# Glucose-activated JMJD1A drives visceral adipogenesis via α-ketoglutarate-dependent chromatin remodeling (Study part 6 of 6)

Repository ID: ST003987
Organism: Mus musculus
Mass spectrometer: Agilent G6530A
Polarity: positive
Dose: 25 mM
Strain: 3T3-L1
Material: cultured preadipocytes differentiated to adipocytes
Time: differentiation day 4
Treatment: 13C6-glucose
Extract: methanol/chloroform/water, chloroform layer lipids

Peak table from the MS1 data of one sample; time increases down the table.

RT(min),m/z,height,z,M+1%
19.02,168.123,3.0e2,-,-
19.02,114.091,2.9e2,-,-
19.04,111.117,4.0e2,-,-
19.04,109.100,3.3e2,-,-
19.05,133.086,2.7e2,-,-
19.06,255.232,4.2e2,-,-
19.06,183.090,3.2e2,-,-
19.06,124.097,2.7e2,-,-
19.07,311.311,4.0e2,-,-
19.07,183.086,3.4e2,-,-
19.07,128.106,3.0e2,-,-
19.07,107.070,2.6e2,-,-
19.08,283.263,3.4e2,-,-
19.08,185.119,3.3e2,-,-
19.08,281.213,2.9e2,-,-
19.08,144.102,2.7e2,-,-
19.08,205.143,2.6e2,-,-
19.09,111.090,4.1e2,-,-
19.10,102.127,4.7e2,-,-
19.10,202.143,3.3e2,-,-
19.10,248.161,2.5e2,-,-
19.11,284.292,5.9e2,1,31
19.11,282.279,4.2e2,-,-
19.11,226.199,3.7e2,-,-
19.12,188.127,4.8e2,-,-
19.12,101.066,3.6e2,-,-
19.12,237.183,3.0e2,-,-
19.13,252.187,7.6e2,-,-
19.13,207.162,3.0e2,-,-
19.13,139.116,2.6e2,-,-
19.13,111.045,2.5e2,-,-
19.15,188.130,6.1e2,-,-
19.15,207.157,2.9e2,-,-
19.16,347.243,3.0e2,-,-
19.17,183.091,3.0e2,-,-
19.17,415.306,2.8e2,-,-
19.17,226.196,2.6e2,-,-
19.17,373.262,2.5e2,-,-
19.17,253.186,2.5e2,-,-
19.19,241.172,4.2e2,-,-
19.19,101.061,3.6e2,-,-
19.19,107.069,3.4e2,-,-
19.19,241.214,2.7e2,-,-
19.19,404.234,2.6e2,-,-
19.19,411.398,2.6e2,-,-
19.20,300.284,2.7e2,-,-
19.20,196.123,2.5e2,-,-
19.21,252.190,7.0e2,-,-
19.21,283.268,3.6e2,-,-
19.22,428.384,3.4e2,-,-
19.22,129.055,2.9e2,-,-
19.22,237.179,2.6e2,-,-
19.23,284.295,7.3e2,-,-
19.23,248.164,4.4e2,-,-
19.23,115.076,3.4e2,-,-
19.23,205.145,3.0e2,-,-
19.23,117.096,2.5e2,-,-
19.25,448.285,4.6e2,-,-
19.25,109.075,3.1e2,-,-
19.25,155.111,2.9e2,-,-
19.25,308.294,2.9e2,-,-
19.25,113.061,2.8e2,-,-
19.25,139.121,2.6e2,-,-
19.26,288.250,2.9e2,-,-
19.27,174.129,7.9e2,-,-
19.27,150.025,5.0e2,-,-
19.27,122.097,4.4e2,-,-
19.27,163.135,3.8e2,-,-
19.27,226.193,3.6e2,-,-
19.27,241.176,3.2e2,-,-
19.27,239.150,2.5e2,-,-
19.28,296.240,7.4e2,-,-
19.28,237.182,3.5e2,-,-
19.28,145.098,3.2e2,-,-
19.28,101.066,3.2e2,-,-
19.28,226.200,3.1e2,-,-
19.28,111.049,2.6e2,-,-
19.28,144.102,2.6e2,-,-
19.29,396.352,4.4e2,-,-
19.29,203.124,4.0e2,-,-
19.29,127.081,3.7e2,-,-
19.29,281.210,3.1e2,-,-
19.30,419.317,3.0e2,-,-
19.30,320.203,2.9e2,1,36
19.31,107.070,2.7e2,-,-
19.31,253.210,2.5e2,-,-
19.32,185.115,4.6e2,-,-
19.32,373.257,3.0e2,-,-
19.32,822.755,2.5e2,-,-
19.33,130.086,2.5e2,-,-
19.34,111.088,4.2e2,-,-
19.34,101.063,3.1e2,-,-
19.36,255.229,3.1e2,-,-
19.37,854.052,3.4e2,-,-
19.38,406.218,4.8e2,-,-
19.39,209.201,7.4e2,-,-
19.39,155.070,3.0e2,-,-
19.40,237.183,3.3e2,1,29
19.42,128.107,2.8e2,-,-
19.42,112.076,2.6e2,-,-
19.42,127.085,2.6e2,-,-
19.43,280.160,5.7e2,-,-
19.43,269.211,5.6e2,-,-
19.44,428.374,4.2e2,-,-
19.44,143.117,3.4e2,-,-
19.44,283.263,3.2e2,-,-
19.44,137.060,2.6e2,-,-
19.46,252.187,9.3e2,-,-
19.46,125.099,2.6e2,-,-
19.47,241.213,2.7e2,-,-
19.47,163.131,2.5e2,-,-
19.48,426.367,5.7e2,-,-
19.48,185.118,4.6e2,1,20
19.48,311.312,4.1e2,-,-
19.51,396.347,3.4e2,-,-
19.51,248.160,3.1e2,-,-
19.51,202.146,3.0e2,-,-
19.52,101.069,3.5e2,-,-
19.52,177.115,3.0e2,-,-
19.52,434.248,2.6e2,-,-
19.53,329.159,3.7e2,-,-
19.53,367.374,2.9e2,-,-
19.54,153.092,2.7e2,-,-
19.54,415.304,2.7e2,-,-
19.55,248.160,3.1e2,-,-
19.57,472.430,3.2e2,-,-
19.58,139.118,3.4e2,-,-
19.58,147.114,3.2e2,-,-
19.58,388.272,2.7e2,-,-
19.59,188.130,4.8e2,-,-
19.59,205.074,2.5e2,-,-
19.60,125.070,4.9e2,-,-
19.60,155.107,3.3e2,-,-
19.60,205.067,3.1e2,-,-
19.61,175.159,2.5e2,-,-
19.62,269.211,4.5e2,-,-
19.62,253.211,3.0e2,-,-
19.63,141.113,3.0e2,-,-
19.63,347.243,2.8e2,-,-
19.63,124.095,2.7e2,-,-
19.63,101.061,2.6e2,-,-
19.64,369.350,6.5e2,-,-
19.67,424.262,4.6e2,-,-
19.67,241.177,3.8e2,-,-
19.67,370.353,2.7e2,-,-
19.68,248.164,2.9e2,-,-
19.69,133.086,3.7e2,-,-
19.69,152.105,2.6e2,-,-
19.70,419.315,3.3e2,-,-
19.71,285.292,2.6e2,-,-
19.72,111.089,4.2e2,-,-
19.75,237.183,3.8e2,-,-
19.77,109.073,2.9e2,-,-
19.77,127.081,2.8e2,-,-
19.77,300.257,2.8e2,-,-
19.79,165.076,3.8e2,-,-
19.80,428.376,3.2e2,-,-
19.80,171.101,2.8e2,-,-
19.80,168.121,2.8e2,-,-
19.81,130.159,1.0e3,-,-
19.81,437.344,2.8e2,-,-
19.81,139.115,2.7e2,-,-
19.83,172.148,5.7e2,-,-
19.83,760.827,4.4e2,-,-
19.83,281.210,3.6e2,-,-
19.85,253.215,3.2e2,-,-
19.85,139.076,2.8e2,-,-
19.86,282.279,3.7e2,-,-
19.86,101.066,3.5e2,-,-
19.86,203.123,3.0e2,-,-
19.88,111.089,4.1e2,-,-
19.88,761.828,3.2e2,-,-
19.88,300.290,2.5e2,-,-
19.89,129.057,2.7e2,-,-
19.92,237.180,3.3e2,-,-
